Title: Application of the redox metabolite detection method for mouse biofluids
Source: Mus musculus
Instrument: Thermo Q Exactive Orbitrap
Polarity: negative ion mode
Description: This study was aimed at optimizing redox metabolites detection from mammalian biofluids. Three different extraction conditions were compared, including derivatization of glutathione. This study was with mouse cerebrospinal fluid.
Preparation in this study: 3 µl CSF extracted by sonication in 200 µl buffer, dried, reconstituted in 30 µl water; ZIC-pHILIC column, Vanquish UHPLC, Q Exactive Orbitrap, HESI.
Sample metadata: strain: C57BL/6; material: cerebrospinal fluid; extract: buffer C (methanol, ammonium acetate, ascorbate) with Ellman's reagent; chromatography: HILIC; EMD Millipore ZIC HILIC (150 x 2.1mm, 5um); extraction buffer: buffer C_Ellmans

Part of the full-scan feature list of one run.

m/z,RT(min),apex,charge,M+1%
229.998,4.04,2.2e6,-,-
140.990,4.04,2.1e6,-,-
140.993,4.04,1.4e6,-,-
78.906,4.04,1.0e6,-,-
257.868,4.06,1.2e6,-,-
189.979,4.07,2.3e6,-,-
151.994,4.07,2.1e6,-,-
261.990,4.07,2.0e6,-,-
257.951,4.07,1.6e6,-,-
395.007,4.07,9.1e5,-,-
258.998,4.09,3.1e6,-,-
138.992,4.09,3.1e6,-,-
258.012,4.09,2.6e6,-,-
189.992,4.09,1.9e6,-,-
196.040,4.12,1.2e6,-,-
281.249,4.12,1.1e6,-,-
257.959,4.14,5.7e6,-,-
259.966,4.14,2.0e6,-,-
257.928,4.14,1.1e6,-,-
395.000,4.16,2.5e6,-,-
153.993,4.17,1.8e7,-,-
155.993,4.17,6.4e6,-,-
188.984,4.17,2.5e6,-,-
258.548,4.17,1.3e6,-,-
258.032,4.17,1.2e6,-,-
212.018,4.19,3.8e6,-,-
138.980,4.19,3.5e6,-,-
159.985,4.19,3.4e6,-,-
257.869,4.19,3.3e6,-,-
197.480,4.19,2.9e6,-,-
105.022,4.19,2.5e6,-,-
261.973,4.21,7.6e6,1,24
174.002,4.21,4.5e6,-,-
258.008,4.21,3.6e6,-,-
153.988,4.21,2.5e6,-,-
258.016,4.21,2.3e6,-,-
154.997,4.21,1.5e6,-,-
230.990,4.24,5.6e7,-,-
242.982,4.24,2.4e7,-,-
203.995,4.24,1.0e7,-,-
